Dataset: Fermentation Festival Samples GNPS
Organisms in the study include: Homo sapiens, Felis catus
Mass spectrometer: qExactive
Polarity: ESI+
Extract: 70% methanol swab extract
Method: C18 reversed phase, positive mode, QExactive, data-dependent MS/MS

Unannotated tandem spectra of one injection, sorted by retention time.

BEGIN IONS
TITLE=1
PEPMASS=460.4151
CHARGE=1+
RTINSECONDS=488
105.0702 297
107.0857 753
109.1014 999
121.1011 657
123.1168 627
125.0960 434
127.1117 392
133.1009 377
135.1166 602
137.1324 365
143.1064 220
147.1167 483
149.1325 588
159.1168 253
161.1324 425
163.1481 223
175.1481 376
189.1636 224
END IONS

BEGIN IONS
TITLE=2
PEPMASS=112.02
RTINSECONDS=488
100.9572 999
104.9521 759
END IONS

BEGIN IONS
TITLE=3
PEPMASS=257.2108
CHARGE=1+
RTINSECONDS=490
101.0598 11
103.0758 118
109.1014 430
117.0910 46
123.1168 102
131.1069 12
163.1481 10
165.1632 39
183.1741 215
201.1846 270
257.2107 999
END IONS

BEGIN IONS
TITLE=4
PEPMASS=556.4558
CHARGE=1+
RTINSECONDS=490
101.0600 138
107.0859 60
109.1013 54
111.0805 34
121.1014 45
129.0545 88
139.0752 54
145.1010 43
149.0960 178
163.1116 163
167.1066 473
173.0960 34
179.1063 41
181.1223 63
191.1066 306
209.1171 999
227.1270 72
521.4203 60
END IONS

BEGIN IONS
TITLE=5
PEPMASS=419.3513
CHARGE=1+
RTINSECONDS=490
137.1322 28
141.0548 37
149.0234 788
151.1105 26
153.0545 999
310.9262 30
312.2974 35
352.1690 27
370.6666 30
END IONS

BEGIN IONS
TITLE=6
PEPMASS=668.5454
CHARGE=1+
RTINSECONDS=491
107.0860 244
109.1014 637
111.0807 130
119.0856 122
121.1014 431
123.1169 118
133.1013 139
135.1168 350
149.1324 339
151.1114 153
161.1321 113
173.1170 152
229.1433 160
265.2523 169
277.2157 242
339.2890 999
493.3884 357
533.4200 391
END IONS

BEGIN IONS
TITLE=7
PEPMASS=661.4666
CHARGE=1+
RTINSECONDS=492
109.1015 128
149.0955 23
173.1159 27
183.8521 13
187.1469 13
195.0987 85
223.0930 15
321.2374 16
335.2188 21
349.1625 21
405.2242 200
411.3594 14
465.1135 14
467.3722 101
489.3543 382
596.1355 14
643.4485 15
661.4623 999
END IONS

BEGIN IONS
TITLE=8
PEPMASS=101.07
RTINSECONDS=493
101.0349 37
101.0713 999
101.0792 246
101.1072 64
END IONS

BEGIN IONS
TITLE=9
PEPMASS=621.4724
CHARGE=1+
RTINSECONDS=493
138.0286 195
139.0364 109
209.1145 135
211.0575 249
221.1144 167
223.1299 122
277.1400 76
285.2420 74
307.2236 179
379.2448 544
393.2603 96
396.3695 94
407.2768 178
421.2930 77
491.3315 263
505.3494 999
533.3806 656
603.4589 156
END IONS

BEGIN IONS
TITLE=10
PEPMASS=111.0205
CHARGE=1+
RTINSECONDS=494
102.9565 928
106.0151 999
END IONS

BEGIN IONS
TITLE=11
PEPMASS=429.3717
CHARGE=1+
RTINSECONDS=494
107.0855 26
109.1013 57
149.0960 101
159.1170 26
163.1115 195
165.0909 999
175.1114 62
177.0910 96
185.1532 38
189.1270 31
191.1065 137
201.1278 41
205.1221 147
215.1423 24
219.1375 81
233.1533 41
411.3615 30
429.3719 171
END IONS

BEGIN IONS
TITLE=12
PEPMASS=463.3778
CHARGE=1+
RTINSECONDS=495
107.0857 83
109.1017 96
111.1171 64
121.1012 61
137.0596 187
139.0753 394
151.0749 63
165.0536 95
165.0909 101
167.0700 99
177.0910 999
179.0703 181
193.0858 73
399.3617 229
403.3568 202
417.3725 216
445.3672 451
463.3728 204
END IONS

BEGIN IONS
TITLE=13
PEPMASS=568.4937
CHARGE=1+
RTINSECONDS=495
109.1015 54
110.0968 98
111.0809 47
121.0650 98
121.1014 53
123.1168 82
126.0915 203
138.0912 999
139.0755 238
156.1019 690
165.0915 131
169.1222 51
174.1126 326
183.1014 46
279.2316 97
532.4761 47
550.4823 531
568.4943 306
END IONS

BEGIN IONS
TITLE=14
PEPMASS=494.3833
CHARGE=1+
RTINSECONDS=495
105.0338 344
109.1014 42
123.1169 20
149.0597 60
163.0752 999
253.0423 27
297.2784 986
309.1045 70
311.2933 85
365.1668 76
END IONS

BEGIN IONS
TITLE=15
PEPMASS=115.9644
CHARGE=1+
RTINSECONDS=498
115.9642 246
116.0710 286
116.1071 433
116.1435 999
END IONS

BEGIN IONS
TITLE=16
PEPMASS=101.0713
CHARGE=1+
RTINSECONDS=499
101.0348 271
101.0713 999
101.0793 142
101.1078 218
END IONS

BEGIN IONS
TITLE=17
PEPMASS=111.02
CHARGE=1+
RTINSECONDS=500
102.9565 999
END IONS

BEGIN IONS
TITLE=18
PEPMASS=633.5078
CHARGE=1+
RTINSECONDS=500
105.0702 170
107.0856 332
109.1014 600
119.0856 217
121.1011 513
125.0960 204
133.1013 244
135.1167 407
147.1169 236
149.1327 244
151.1116 237
161.1324 232
179.1431 182
227.1280 253
259.2043 162
277.2158 705
339.2888 999
615.4979 163
END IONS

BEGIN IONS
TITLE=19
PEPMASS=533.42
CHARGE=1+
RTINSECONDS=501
105.0702 199
107.0858 682
109.1015 608
111.0806 155
111.1166 199
117.0703 245
121.1014 841
123.1170 235
131.0855 296
133.1012 284
135.1168 713
149.1325 750
159.1167 400
177.1276 125
235.1298 161
265.2520 148
441.3712 136
533.4186 999
END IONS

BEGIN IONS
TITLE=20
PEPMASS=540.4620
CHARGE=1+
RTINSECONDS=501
101.0601 531
105.0701 161
107.0855 49
113.0600 479
119.0855 110
125.0597 61
129.0546 238
133.1011 664
147.1167 287
149.0961 46
151.1118 155
157.1009 177
165.1273 136
175.1116 903
193.1221 999
211.1327 461
227.1991 89
522.4547 45
END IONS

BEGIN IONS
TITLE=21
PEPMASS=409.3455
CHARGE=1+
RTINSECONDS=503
107.0857 23
109.1015 51
111.1171 22
121.0649 49
121.1012 28
123.1167 35
133.1010 23
135.1169 47
137.1324 36
147.0802 123
157.1011 22
159.0803 23
161.1320 21
163.1476 21
173.0960 144
269.1895 56
391.3358 28
409.3457 999
END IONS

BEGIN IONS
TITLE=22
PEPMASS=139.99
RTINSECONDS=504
116.9721 999
122.0715 244
123.0555 28
123.0920 23
139.9874 22
END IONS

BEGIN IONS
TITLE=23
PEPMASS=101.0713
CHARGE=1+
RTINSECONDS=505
101.0349 392
101.0714 999
101.0792 147
101.1078 322
END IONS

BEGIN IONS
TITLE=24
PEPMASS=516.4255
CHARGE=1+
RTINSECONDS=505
109.1014 353
111.1169 37
123.1168 98
127.1118 592
137.1325 127
155.1428 524
165.1636 57
183.1742 299
211.2053 190
243.1587 52
271.1898 979
299.2212 999
327.2523 636
355.2834 528
383.3141 149
411.3463 781
END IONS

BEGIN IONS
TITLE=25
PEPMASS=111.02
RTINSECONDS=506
106.0152 999
END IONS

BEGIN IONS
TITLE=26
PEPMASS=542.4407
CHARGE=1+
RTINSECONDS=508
107.0859 58
109.1014 138
111.1171 51
121.1015 105
123.1168 43
127.1118 68
135.1168 258
137.1327 22
149.1323 24
153.1269 27
243.1588 999
247.2416 24
265.2530 108
271.1895 54
297.2059 202
355.2829 122
409.3303 373
437.3624 464
END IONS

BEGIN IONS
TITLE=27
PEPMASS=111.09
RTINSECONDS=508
102.9567 7
111.0919 999
END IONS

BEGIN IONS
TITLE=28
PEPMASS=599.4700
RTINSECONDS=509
109.1014 27
133.0856 62
136.1205 29
195.0989 53
200.9806 27
300.2623 32
315.1563 366
317.2083 999
343.2210 153
499.3770 35
599.4641 828
END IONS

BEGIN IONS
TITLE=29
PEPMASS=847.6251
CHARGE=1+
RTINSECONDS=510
138.0284 200
139.0363 122
207.0991 147
211.0571 313
221.1141 178
223.1295 175
267.1202 161
295.1504 125
319.2238 211
335.1831 176
339.2898 126
433.2932 388
545.3815 345
549.3746 350
559.3963 999
657.5061 340
659.5167 150
847.6201 884
END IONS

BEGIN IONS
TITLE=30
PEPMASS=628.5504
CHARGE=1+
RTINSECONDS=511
107.0860 47
109.1015 201
121.1014 95
123.1171 115
133.1011 47
135.1169 48
137.1321 80
147.1170 48
161.1320 54
163.1482 48
239.2365 87
245.2266 73
263.2360 97
313.2732 999
323.2577 281
337.2731 382
339.2891 51
575.5026 417
END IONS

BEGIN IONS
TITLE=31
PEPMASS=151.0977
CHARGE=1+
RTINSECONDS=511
105.0705 15
107.0859 133
108.0557 20
109.0648 39
109.0762 70
109.1016 39
110.0715 537
111.0794 702
123.0795 15
124.0870 168
133.1012 45
134.0713 119
151.0977 999
END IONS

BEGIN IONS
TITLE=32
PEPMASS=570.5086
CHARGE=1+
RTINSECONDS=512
107.0858 32
109.1014 82
121.1011 80
123.1170 73
127.1118 37
135.1168 88
137.1324 36
141.1272 162
149.1325 31
153.1272 140
169.1222 59
169.1582 111
183.1378 999
233.2261 81
243.2104 70
251.2365 310
261.2212 172
279.2314 636
END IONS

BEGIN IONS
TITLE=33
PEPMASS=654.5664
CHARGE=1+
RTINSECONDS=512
107.0857 106
109.1014 241
119.0857 66
121.1014 205
123.1169 166
133.1012 99
135.1168 174
149.1324 106
161.1322 82
163.1484 79
245.2261 105
263.2365 101
265.2516 101
337.2733 495
339.2889 999
527.4835 66
545.4937 69
601.5184 498
END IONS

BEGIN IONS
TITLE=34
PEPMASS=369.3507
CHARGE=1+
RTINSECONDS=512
105.0701 160
107.0856 165
109.1014 561
119.0857 173
121.1014 236
123.1170 295
133.1012 214
135.1168 601
147.1166 999
149.1320 328
161.1323 909
175.1479 331
189.1636 172
203.1795 177
215.1794 195
243.2102 197
259.2418 201
369.3513 969
END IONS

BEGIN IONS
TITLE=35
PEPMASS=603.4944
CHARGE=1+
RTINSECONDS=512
109.1017 17
110.9761 8
140.1102 9
227.2005 66
319.1878 264
319.2239 30
320.2254 70
321.2389 230
323.2579 13
378.1603 11
381.7438 10
557.5007 15
589.4319 12
603.4951 999
END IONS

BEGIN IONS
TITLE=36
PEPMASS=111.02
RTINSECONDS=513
110.0716 37
111.0557 13
111.0677 25
111.0919 999
END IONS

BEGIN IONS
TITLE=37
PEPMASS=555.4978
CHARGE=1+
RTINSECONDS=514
107.0859 344
109.1015 903
111.1170 674
119.0856 353
121.1012 358
123.1171 560
133.1013 505
135.1167 315
137.1324 331
147.1169 511
149.1324 432
155.1429 740
161.1322 577
163.1479 350
175.1485 374
189.1635 311
245.2262 999
263.2371 502
END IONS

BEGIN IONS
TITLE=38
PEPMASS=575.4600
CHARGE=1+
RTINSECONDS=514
133.0856 23
227.2003 999
228.2036 729
321.2393 136
END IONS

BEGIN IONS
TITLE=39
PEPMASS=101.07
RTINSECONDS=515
101.0349 578
101.0713 999
101.0792 154
101.1077 476
END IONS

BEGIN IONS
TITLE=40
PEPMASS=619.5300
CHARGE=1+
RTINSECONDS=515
107.0859 420
109.1013 999
111.1170 323
119.0858 309
121.1012 724
123.1169 580
133.1012 414
135.1170 617
137.1324 310
145.1009 370
147.1170 261
149.1325 375
159.1165 344
161.1324 272
175.1477 248
527.4817 897
545.4897 352
601.5187 604
END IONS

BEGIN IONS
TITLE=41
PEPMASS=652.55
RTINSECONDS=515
107.0858 131
109.1014 262
121.1013 222
123.1169 132
135.1169 252
141.1273 107
149.1324 123
153.1273 248
169.1584 226
183.1378 550
233.2264 107
251.2366 379
261.2210 143
279.2315 399
337.2736 130
339.2890 999
353.2684 185
617.5128 262
END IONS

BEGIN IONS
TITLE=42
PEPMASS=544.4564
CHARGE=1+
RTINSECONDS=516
109.1014 487
123.1169 77
127.1117 878
137.1324 81
155.1427 353
165.1638 42
183.1742 388
211.2052 43
299.2211 207
327.2524 773
355.2837 539
383.3149 999
411.3463 482
447.3455 33
END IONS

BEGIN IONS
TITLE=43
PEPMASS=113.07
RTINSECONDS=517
113.0599 177
113.0712 591
113.0836 151
113.0905 741
113.1074 999
END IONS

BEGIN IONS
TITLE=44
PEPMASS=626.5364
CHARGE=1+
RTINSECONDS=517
107.0857 114
109.1014 234
121.1013 165
123.1170 166
135.1168 166
137.1324 106
149.1322 86
151.1478 74
153.1272 120
163.1484 73
233.2262 174
243.2103 87
261.2209 112
279.2310 160
283.2624 121
313.2731 999
353.2689 140
591.4961 165
END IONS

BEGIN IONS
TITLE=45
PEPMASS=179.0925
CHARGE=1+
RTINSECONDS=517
110.0714 28
120.0556 32
136.0864 44
137.0821 999
138.0664 23
138.1024 41
161.0818 30
162.1020 50
179.0925 196
END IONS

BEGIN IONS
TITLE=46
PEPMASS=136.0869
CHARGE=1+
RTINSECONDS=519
107.0607 14
107.0736 11
109.0762 275
119.0604 57
120.0252 10
121.0642 15
136.0868 999
END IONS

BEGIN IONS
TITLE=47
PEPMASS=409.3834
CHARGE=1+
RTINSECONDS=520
107.0859 340
109.1015 853
121.1013 479
123.1168 599
135.1165 362
137.1324 999
149.1324 554
161.1324 307
163.1481 263
175.1482 260
177.1631 401
191.1795 413
203.1796 312
205.1949 295
231.2104 871
259.2413 452
271.2421 505
409.3837 719
END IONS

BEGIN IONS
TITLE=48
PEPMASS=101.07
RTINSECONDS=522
101.0349 742
101.0714 999
101.0792 152
101.1077 504
END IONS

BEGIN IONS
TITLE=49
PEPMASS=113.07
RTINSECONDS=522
100.0091 43
113.0712 999
END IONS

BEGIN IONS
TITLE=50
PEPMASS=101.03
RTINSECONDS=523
101.0349 784
101.0714 999
101.0793 136
101.1077 457
END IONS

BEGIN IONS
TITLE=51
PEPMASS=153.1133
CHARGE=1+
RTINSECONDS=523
107.0857 30
109.0764 36
109.1014 31
110.0715 190
111.0799 105
111.0919 241
112.0872 999
126.1027 31
135.1167 42
136.0868 314
153.1134 796
END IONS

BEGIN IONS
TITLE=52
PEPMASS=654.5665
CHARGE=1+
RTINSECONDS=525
107.0858 90
109.1014 263
111.1170 97
121.1013 199
123.1170 137
133.1009 82
135.1168 176
137.1325 80
149.1324 106
163.1482 74
245.2267 110
263.2364 96
265.2526 89
337.2730 235
339.2890 999
355.2839 123
477.3939 74
601.5190 242
END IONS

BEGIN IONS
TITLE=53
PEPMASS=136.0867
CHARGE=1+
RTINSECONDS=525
107.0610 19
109.0763 266
119.0606 67
136.0868 999
END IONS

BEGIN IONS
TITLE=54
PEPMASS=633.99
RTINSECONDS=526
133.0858 109
177.1120 20
227.1998 46
255.2313 60
283.2625 999
284.2663 180
313.2734 129
321.2392 569
322.2426 42
377.2654 155
END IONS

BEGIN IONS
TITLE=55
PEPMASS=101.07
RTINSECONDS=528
101.0349 721
101.0713 999
101.0793 175
101.1077 493
END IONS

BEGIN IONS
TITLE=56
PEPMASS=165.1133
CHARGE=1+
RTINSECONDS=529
107.0606 84
109.0761 24
110.0716 46
111.0793 39
111.0917 124
119.0854 35
121.0761 43
122.0714 174
123.0668 135
123.0919 120
124.0506 58
124.0870 668
125.0948 129
137.0595 24
137.0958 20
138.1021 74
148.0866 296
165.1134 999
END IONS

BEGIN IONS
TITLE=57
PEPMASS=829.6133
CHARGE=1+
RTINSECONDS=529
124.0868 54
195.0976 85
227.1446 63
292.1985 55
321.2372 81
493.3878 67
515.3686 214
531.3663 95
573.3738 94
587.3900 221
607.7480 65
657.4976 55
667.1959 64
699.4774 999
713.4904 81
725.7612 64
811.6060 89
829.6144 949
END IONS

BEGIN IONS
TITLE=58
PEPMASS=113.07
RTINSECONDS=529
113.0597 125
113.0712 525
113.0835 130
113.0903 742
113.1074 999
END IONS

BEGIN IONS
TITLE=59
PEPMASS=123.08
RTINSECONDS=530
101.4421 26
101.6815 31
108.9631 30
123.0793 999
END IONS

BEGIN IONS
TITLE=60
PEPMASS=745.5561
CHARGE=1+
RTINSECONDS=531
181.0464 63
207.0990 82
209.0782 203
221.1148 82
247.1304 70
279.1569 73
333.1661 192
335.2191 90
337.1620 76
409.3298 192
431.3123 187
503.3334 284
527.3694 217
541.3860 162
615.4220 999
629.4344 515
657.4680 694
745.5665 693
END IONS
